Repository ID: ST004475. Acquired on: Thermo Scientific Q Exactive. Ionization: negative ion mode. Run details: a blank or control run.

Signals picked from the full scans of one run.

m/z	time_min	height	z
143.915	8.90	5.8e5	-
99.926	8.91	6.5e5	-
121.030	8.99	2.8e6	-
140.963	9.04	2.4e5	-
161.046	9.05	2.6e5	1
121.032	9.06	2.5e5	-
131.035	9.08	2.6e5	1
121.031	9.24	3.6e6	-
116.929	9.35	2.5e6	-
158.939	9.35	1.4e6	1
117.929	9.35	2.9e5	-
159.939	9.36	4.2e5	1
134.895	9.37	3.9e5	-
121.031	9.39	3.3e6	-
121.031	9.53	3.6e6	-
121.030	9.68	1.8e6	-
88.988	9.74	6.0e5	1
121.030	9.78	2.0e6	-
97.000	9.78	3.2e5	-
96.970	9.82	2.1e7	1
78.959	9.85	4.8e6	-
97.000	9.85	3.1e5	-
194.946	9.86	1.1e6	-
178.973	9.86	6.9e5	-
159.965	9.86	2.7e5	-
216.928	9.87	4.5e5	-
176.936	9.88	5.1e5	-
96.939	9.89	3.2e5	-
121.031	9.92	2.0e6	-
96.939	9.92	3.1e5	-
97.000	9.96	2.6e5	-
121.031	9.97	1.9e6	-
121.031	9.98	1.6e6	-
97.000	10.00	2.7e5	-
121.031	10.04	1.5e6	-
121.031	10.64	6.3e5	-
121.030	10.97	3.6e6	-
121.031	11.03	3.5e6	-
121.030	11.59	3.5e6	-
121.030	11.71	3.3e6	-
121.031	11.90	2.6e5	-
121.031	12.12	3.3e6	-
146.966	12.12	5.0e5	-
121.030	12.55	3.5e6	-
147.030	12.88	6.5e5	-
103.004	12.89	3.6e5	1
133.014	12.90	3.4e5	1
88.988	12.96	3.7e5	-
96.960	12.98	6.0e5	-
134.047	12.99	5.9e5	1
158.939	12.99	3.2e5	-
116.929	13.00	8.5e5	-
121.031	13.24	3.9e6	-
121.031	13.32	3.3e6	-
121.031	13.38	3.3e6	-
121.030	13.47	3.7e6	-
121.031	13.68	4.0e6	-
121.030	13.88	3.5e6	1
121.030	14.15	3.4e6	1
121.031	14.25	3.2e6	-
121.031	14.44	3.1e6	1
111.020	14.45	3.8e5	-
98.025	14.45	3.0e5	-
121.031	14.56	7.7e5	-
121.030	14.59	3.0e6	-
121.031	14.66	3.4e6	1
121.030	15.05	3.4e6	-
121.032	15.11	2.5e5	-
121.030	15.31	5.6e6	-
134.047	15.31	2.1e6	1
129.056	15.31	7.0e5	-
111.020	15.31	4.0e5	-
158.082	15.34	3.1e5	-
293.176	15.34	3.0e5	1
121.031	15.45	4.1e6	-
293.176	15.45	2.7e5	-
121.031	15.47	6.0e6	-
89.024	15.47	2.4e6	-
75.008	15.47	1.6e6	-
103.040	15.47	6.3e5	1
98.025	15.47	4.1e5	-
117.056	15.47	3.3e5	-
118.993	15.47	2.4e5	-
119.076	15.47	2.4e5	-
92.975	15.47	2.4e5	-
96.960	15.53	3.4e5	-
119.035	15.54	2.3e7	1
120.035	15.54	2.8e6	1
134.047	15.54	1.5e6	1
147.030	15.55	9.8e5	-
116.929	15.56	8.8e5	-
133.014	15.56	5.5e5	1
88.988	15.56	4.7e5	-
194.906	15.56	3.7e5	-
114.936	15.56	3.3e5	-
191.020	15.57	1.0e6	1
96.970	15.58	1.8e7	1
78.959	15.58	3.6e6	-
196.895	15.58	5.4e5	-
216.928	15.58	3.6e5	-
